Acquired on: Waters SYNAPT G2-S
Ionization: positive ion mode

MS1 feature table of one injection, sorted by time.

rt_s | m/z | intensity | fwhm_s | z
286 | 291.120 | 2.4e3 | 20 | -
286 | 333.130 | 2.3e3 | 15 | -
286 | 219.138 | 2.0e3 | 15 | -
286 | 163.112 | 1.6e3 | 15 | -
286 | 191.144 | 1.1e3 | 36 | -
286 | 154.967 | 6.5e2 | 23 | -
286 | 453.102 | 6.0e2 | 28 | -
286 | 113.940 | 4.9e2 | 36 | -
286 | 152.986 | 4.7e2 | 41 | -
286 | 179.065 | 4.0e2 | 40 | -
286 | 349.094 | 3.9e2 | 16 | -
286 | 217.085 | 3.3e2 | 20 | -
289 | 229.141 | 7.5e2 | 23 | -
289 | 110.009 | 3.5e2 | 161 | -
289 | 385.843 | 2.5e2 | 40 | -
289 | 137.964 | 2.4e2 | 59 | -
293 | 121.065 | 2.6e3 | 15 | -
293 | 151.922 | 1.3e3 | 56 | -
293 | 229.086 | 1.3e3 | 28 | -
293 | 411.199 | 1.1e3 | 36 | -
293 | 308.151 | 4.4e2 | 25 | -
293 | 261.130 | 4.3e2 | 59 | -
293 | 453.162 | 4.2e2 | 31 | -
293 | 291.156 | 3.6e2 | 33 | -
293 | 307.151 | 3.0e2 | 40 | -
293 | 167.058 | 2.4e2 | 28 | -
297 | 125.986 | 1.7e3 | 166 | -
297 | 126.972 | 1.4e3 | 117 | -
297 | 373.146 | 1.1e3 | 12 | -
297 | 192.948 | 7.1e2 | 76 | -
297 | 114.972 | 6.7e2 | 108 | -
297 | 131.951 | 6.6e2 | 165 | -
297 | 214.917 | 5.9e2 | 51 | -
297 | 247.892 | 3.7e2 | 36 | -
297 | 357.842 | 3.5e2 | 56 | -
297 | 133.912 | 2.0e2 | 40 | -
301 | 413.140 | 2.5e3 | 24 | -
301 | 281.172 | 1.1e3 | 23 | -
301 | 223.169 | 1.0e3 | 36 | -
301 | 120.081 | 5.0e2 | 36 | -
